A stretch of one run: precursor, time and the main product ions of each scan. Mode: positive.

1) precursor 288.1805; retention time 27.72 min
peak_mz    I(rel)
68.8893    0.231
108.9736   0.526
123.0098   0.599
137.0768   0.289
149.1229   0.186
150.8492   0.618
168.9839   1.000
179.0247   0.403
197.0358   0.981
256.0664   0.214

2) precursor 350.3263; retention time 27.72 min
peak_mz    I(rel)
56.9196    0.368
70.9629    0.176
74.0293    0.252
84.9392    0.177
88.9266    1.000
133.0837   0.179
141.8567   0.120
151.0171   0.217
286.2022   0.108
318.0615   0.208

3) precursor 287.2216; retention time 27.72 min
peak_mz    I(rel)
68.8907    0.645
80.9848    0.598
94.9703    0.826
121.1091   0.726
122.9341   0.788
135.0134   0.728
185.0862   0.788
207.9249   0.654
223.0477   1.000
229.0409   0.796

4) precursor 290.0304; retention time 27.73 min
peak_mz    I(rel)
269.9827   0.355
288.0048   1.000

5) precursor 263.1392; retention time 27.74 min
peak_mz    I(rel)
69.9680    0.160
116.0948   0.562
119.9692   1.000
203.0027   0.046
231.0233   0.076

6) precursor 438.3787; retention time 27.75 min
peak_mz    I(rel)
70.9558    0.265
85.0376    0.193
88.9609    1.000
133.0154   0.410
177.0612   0.276
194.9838   0.125
227.1318   0.125
276.1323   0.171
324.0330   0.132
325.2452   0.120

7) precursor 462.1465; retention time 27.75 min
peak_mz    I(rel)
72.9031    0.077
90.9771    0.132
148.9833   0.203
166.8646   0.083
225.0059   0.125
324.9839   0.060
340.9767   0.456
342.9339   0.058
358.8993   1.000
429.1152   0.061

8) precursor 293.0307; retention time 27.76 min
peak_mz    I(rel)
95.0374    0.054
148.9403   0.132
159.1261   0.060
173.1449   0.055
232.8966   0.062
243.0780   0.055
260.9652   0.173
273.0347   0.312
275.0544   0.089
290.9412   1.000

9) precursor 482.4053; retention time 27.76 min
peak_mz    I(rel)
70.8830    0.292
85.0349    0.415
89.0363    1.000
132.9715   0.858
183.9505   0.278
200.9880   0.281
227.1591   0.201
251.1181   0.311
369.3850   0.229
433.0047   0.222

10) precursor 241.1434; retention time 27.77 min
peak_mz    I(rel)
98.9466    0.583
100.9333   0.482
107.0342   0.403
119.0665   0.435
121.0477   0.306
123.0081   0.573
125.0196   0.527
138.9317   1.000
163.0778   0.371
195.0068   0.472

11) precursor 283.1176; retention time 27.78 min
peak_mz    I(rel)
68.9370    0.189
81.0658    0.110
95.0284    0.138
107.1089   0.092
109.1043   0.092
118.9751   1.000
121.0616   0.119
219.0899   0.142
251.0312   0.120
265.1057   0.090

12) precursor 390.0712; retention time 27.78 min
peak_mz    I(rel)
82.9552    0.149
162.9987   0.057
180.9254   0.067
194.9899   0.052
285.0292   0.083
313.0115   0.083
343.0266   0.218
355.1040   0.110
372.1914   0.053
373.0378   1.000

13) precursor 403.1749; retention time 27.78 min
peak_mz    I(rel)
80.9904    0.058
102.9497   0.073
118.9589   1.000
129.0097   0.178
136.9702   0.097
156.8882   0.066
185.0830   0.113

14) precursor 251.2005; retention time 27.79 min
peak_mz    I(rel)
56.9236    0.419
81.0234    0.453
95.0739    0.839
104.9504   0.752
109.0774   0.422
121.0631   0.376
135.0643   0.354
163.0867   0.467
191.0515   0.545
219.0004   1.000

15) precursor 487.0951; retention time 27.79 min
peak_mz    I(rel)
139.9685   1.000
142.0216   0.194
168.0859   0.416
169.0518   0.163
197.1176   0.355
198.1537   0.234
215.0240   0.505
233.8539   0.133
243.0712   0.308
315.1421   0.141

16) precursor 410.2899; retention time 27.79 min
peak_mz    I(rel)
81.0994    0.268
100.0407   0.518
116.0088   0.310
138.0136   0.354
155.9419   1.000
238.9958   0.399
270.2751   0.540
315.1362   0.297
378.1530   0.315
392.1800   0.259

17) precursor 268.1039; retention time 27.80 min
peak_mz    I(rel)
135.9170   1.000
151.9600   0.934
180.1222   0.040
203.9837   0.052
208.1198   0.053
222.0589   0.044
236.0623   0.071

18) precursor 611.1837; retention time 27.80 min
peak_mz    I(rel)
91.0050    0.254
163.0560   0.211
221.1180   0.280
239.1724   0.250
240.0190   0.233
284.9490   0.429
285.8896   0.289
298.7168   0.209
354.9613   0.493
356.0446   1.000

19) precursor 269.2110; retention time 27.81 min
peak_mz    I(rel)
80.9644    0.726
84.9829    1.000
96.9384    0.675
106.9333   0.629
109.0249   0.646
133.0323   0.775
135.1304   0.541
153.0862   0.528
223.0351   0.647
237.0473   0.593

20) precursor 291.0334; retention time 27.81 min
peak_mz    I(rel)
250.8613   0.043
270.9832   0.355
288.9966   1.000

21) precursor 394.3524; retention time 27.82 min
peak_mz    I(rel)
56.9825    0.171
71.0648    0.232
85.1081    0.143
88.9270    1.000
106.8677   0.186
133.0390   0.461
150.9725   0.085
195.0909   0.192
341.1911   0.102
359.0549   0.124

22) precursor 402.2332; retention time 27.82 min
peak_mz    I(rel)
86.9100    0.279
88.9692    0.549
100.0091   0.061
102.8895   1.000
130.8837   0.180
133.0120   0.527
146.8731   0.112
175.0481   0.088
176.9464   0.067
191.0632   0.061

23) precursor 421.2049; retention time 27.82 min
peak_mz    I(rel)
110.9228   0.058
118.8843   1.000
119.8969   0.614
128.9352   0.081
129.9897   0.076
136.9674   0.096
265.1687   0.106
266.0555   0.082
283.0848   0.113
284.0703   0.234

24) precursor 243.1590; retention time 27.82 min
peak_mz    I(rel)
81.0552    0.673
94.9650    0.640
107.0608   0.690
121.0397   0.700
123.0594   0.824
142.0096   0.476
142.9910   0.703
147.0603   1.000
165.0873   0.599
178.9957   0.585

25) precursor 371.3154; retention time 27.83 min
peak_mz    I(rel)
98.9968    0.320
101.1180   0.762
110.9574   0.921
129.0070   1.000
132.9852   0.291
146.9955   0.595
268.0905   0.588
295.2151   0.215
311.1319   0.181
339.0886   0.388

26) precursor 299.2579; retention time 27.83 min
peak_mz    I(rel)
56.9420    0.383
68.9547    0.569
83.0210    0.553
96.9245    0.499
109.1360   0.659
123.0110   0.481
156.1553   0.395
164.9004   0.375
268.2377   1.000
281.2244   0.376

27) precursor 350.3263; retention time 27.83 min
peak_mz    I(rel)
56.9576    0.352
70.9427    0.217
74.0525    0.149
85.0442    0.228
88.9630    1.000
133.1790   0.131
151.0237   0.128
154.8938   0.118
259.0674   0.119
318.0823   0.344

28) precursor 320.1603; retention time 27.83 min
peak_mz    I(rel)
69.9076    0.593
98.9632    0.118
120.0041   0.176
124.0703   0.171
127.0332   1.000
154.9793   0.196
257.2949   0.112
260.0303   0.137
263.1880   0.167
288.0689   0.210

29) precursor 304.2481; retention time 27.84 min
peak_mz    I(rel)
69.0121    0.761
80.9968    0.369
83.0483    0.255
95.0740    0.511
108.9980   0.387
111.0448   1.000
121.0641   0.304
123.1055   0.265
135.0882   0.253
139.0372   0.202

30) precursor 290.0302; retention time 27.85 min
peak_mz    I(rel)
270.0161   0.366
288.0477   1.000

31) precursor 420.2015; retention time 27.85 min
peak_mz    I(rel)
68.9564    0.045
80.9485    0.040
118.9592   1.000
129.0563   0.074
136.9919   0.080
265.1182   0.114
283.0476   0.145

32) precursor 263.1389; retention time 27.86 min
peak_mz    I(rel)
69.8998    0.149
115.9817   0.673
119.9481   1.000
147.0763   0.052
203.0593   0.060
218.2123   0.040
231.0095   0.092
249.0246   0.044

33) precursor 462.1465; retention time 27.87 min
peak_mz    I(rel)
72.9461    0.078
90.9543    0.083
149.0187   0.139
166.9558   0.106
223.1053   0.082
224.9778   0.147
227.1887   0.048
341.0836   0.422
342.9149   0.057
358.8651   1.000

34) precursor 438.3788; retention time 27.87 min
peak_mz    I(rel)
56.9787    0.297
70.9392    0.338
85.0865    0.155
88.8910    1.000
115.0263   0.113
133.0643   0.657
239.0862   0.109
257.9488   0.244
276.0953   0.121
406.4297   0.125

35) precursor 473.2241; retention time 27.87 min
peak_mz    I(rel)
70.0131    0.624
185.0163   0.875
197.0103   0.403
209.1540   0.431
213.0230   1.000
214.2603   0.352
229.0854   0.669
229.8089   0.377
231.0745   0.400
245.2939   0.446

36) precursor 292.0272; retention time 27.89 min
peak_mz    I(rel)
271.9570   0.364
289.9884   1.000

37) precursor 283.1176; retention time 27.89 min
peak_mz    I(rel)
80.9880    0.107
82.9370    0.144
109.0569   0.138
111.0416   0.100
118.9999   1.000
120.9976   0.102
134.9351   0.098
137.0597   0.104
149.0795   0.107
209.0006   0.100

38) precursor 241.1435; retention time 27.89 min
peak_mz    I(rel)
98.9284    0.690
100.9320   0.391
119.0238   0.312
121.0347   0.468
123.0575   0.719
125.0109   0.407
139.0462   1.000
163.0400   0.429
195.0265   0.370
241.1401   0.314

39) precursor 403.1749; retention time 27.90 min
peak_mz    I(rel)
68.9707    0.053
81.0199    0.076
82.9742    0.051
89.0006    0.072
102.9711   0.166
118.9357   1.000
128.8915   0.172
156.8668   0.047
184.9803   0.081
371.0784   0.052

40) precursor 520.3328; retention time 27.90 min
peak_mz    I(rel)
87.0169    0.041
88.8829    0.750
132.9621   1.000
177.0476   0.225
242.9639   0.042
336.9876   0.041
357.0264   0.041

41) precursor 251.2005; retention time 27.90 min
peak_mz    I(rel)
80.9908    0.671
82.9927    0.462
95.0080    0.620
104.9927   1.000
107.0917   0.549
109.1107   0.467
121.0366   0.425
173.0443   0.365
190.9870   0.567
219.0567   0.570

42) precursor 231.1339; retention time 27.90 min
peak_mz    I(rel)
81.9500    0.321
82.9540    0.142
109.0620   0.132
109.9612   0.397
111.0198   0.312
121.0249   1.000
122.9883   0.203
127.9937   0.560
149.0437   0.673
166.9825   0.130

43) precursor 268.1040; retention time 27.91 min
peak_mz    I(rel)
135.9890   0.867
151.9156   1.000
153.0684   0.043
191.1053   0.040
208.1174   0.044
222.0953   0.075
236.1215   0.099

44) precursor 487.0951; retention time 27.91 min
peak_mz    I(rel)
139.9597   1.000
168.0699   0.344
168.9555   0.208
196.9685   0.342
197.9812   0.197
213.2181   0.152
214.9930   0.885
224.9984   0.246
243.0121   0.554
263.1132   0.164

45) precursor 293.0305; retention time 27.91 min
peak_mz    I(rel)
108.9919   0.069
135.0185   0.062
149.0051   0.067
150.9721   0.063
229.1485   0.060
233.0734   0.062
247.1946   0.064
260.9952   0.192
273.0942   0.358
290.9980   1.000

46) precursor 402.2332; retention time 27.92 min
peak_mz    I(rel)
86.8727    0.219
88.9913    0.445
102.8792   1.000
121.0322   0.055
131.0680   0.137
132.9391   0.482
146.9668   0.106
175.0439   0.063
177.0720   0.060
402.2391   0.126

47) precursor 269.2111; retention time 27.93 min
peak_mz    I(rel)
80.9698    0.764
84.9541    1.000
95.0387    0.865
96.9733    0.931
107.0084   0.554
109.0155   0.790
121.1186   0.632
132.9453   0.857
155.0239   0.542
222.9883   0.680

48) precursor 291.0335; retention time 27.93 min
peak_mz    I(rel)
270.9911   0.363
288.9768   1.000

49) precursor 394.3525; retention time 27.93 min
peak_mz    I(rel)
56.9427    0.256
85.0620    0.181
86.9906    0.093
88.8700    1.000
133.0968   0.553
149.8339   0.110
151.0196   0.111
180.9463   0.094
195.0044   0.240
362.1638   0.101

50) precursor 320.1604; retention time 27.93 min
peak_mz    I(rel)
69.9227    0.572
96.9710    0.154
99.0310    0.148
120.0634   0.112
123.9725   0.157
126.9394   1.000
155.0504   0.096
260.2014   0.084
262.9982   0.161
288.2680   0.156

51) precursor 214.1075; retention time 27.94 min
peak_mz    I(rel)
82.0023    0.621
94.9885    0.913
104.9910   0.700
109.0141   0.539
121.0108   0.759
139.0369   0.670
153.9317   0.615
167.9790   0.721
182.0224   1.000
199.9591   0.636

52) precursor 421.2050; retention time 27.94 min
peak_mz    I(rel)
68.9153    0.045
118.9702   1.000
119.9468   0.565
128.9356   0.114
137.0151   0.089
138.0241   0.059
265.1833   0.055
266.0493   0.109
283.0423   0.081
284.0697   0.079

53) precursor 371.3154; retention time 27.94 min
peak_mz    I(rel)
70.9376    0.290
101.0380   0.856
110.8829   0.756
123.0256   0.238
129.0107   1.000
146.9288   0.613
268.1584   0.260
285.0070   0.269
339.0523   0.262
353.1617   0.250

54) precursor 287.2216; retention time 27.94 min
peak_mz    I(rel)
73.9602    1.000
86.0306    0.171
95.0376    0.189
97.0297    0.193
111.0919   0.188
121.0606   0.171
135.0491   0.163
149.0432   0.179
223.0510   0.313
229.1198   0.254

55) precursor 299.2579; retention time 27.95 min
peak_mz    I(rel)
56.9030    0.675
68.9270    0.810
81.0088    0.911
83.0275    0.797
94.9534    0.883
97.0611    0.870
109.0725   0.952
119.0416   0.624
123.0346   1.000
268.2282   0.998

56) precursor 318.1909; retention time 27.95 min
peak_mz    I(rel)
80.9891    0.181
97.1078    0.261
98.9892    0.177
109.1301   0.210
112.9508   1.000
121.0445   0.241
123.1447   0.213
134.9894   0.177
139.1031   0.206
148.9871   0.278

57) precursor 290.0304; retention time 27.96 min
peak_mz    I(rel)
270.0113   0.351
287.9902   1.000

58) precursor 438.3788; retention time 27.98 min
peak_mz    I(rel)
57.0325    0.250
70.9541    0.258
84.9526    0.188
88.9149    1.000
132.9704   0.774
147.0665   0.109
239.0487   0.146
258.1207   0.155
275.9630   0.163
406.1428   0.192

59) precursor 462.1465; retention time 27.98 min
peak_mz    I(rel)
90.9714    0.141
104.9174   0.050
148.9182   0.127
166.8125   0.078
225.1191   0.141
325.1002   0.127
340.9070   0.360
358.9635   1.000
359.7619   0.044
429.0342   0.057

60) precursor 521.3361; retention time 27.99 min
peak_mz    I(rel)
86.9537    0.127
88.9852    1.000
90.0007    0.299
107.0197   0.087
133.0850   0.940
133.9385   0.236
177.0500   0.167
178.0763   0.174
408.0256   0.088
489.0984   0.134

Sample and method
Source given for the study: grassland soil
MS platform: Orbitrap Fusion
Preparation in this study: Soil extracted with water; analysed by LC-MS on an Orbitrap Fusion.
Study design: Water extract of grassland soil from a prairie biological station was analysed by LC-MS as a tutorial dataset.
Method: Orbitrap Fusion
Setting: prairie grassland
Extract: water
Material: soil
Dataset: Konza Prairie soil LCMS analysis
Repository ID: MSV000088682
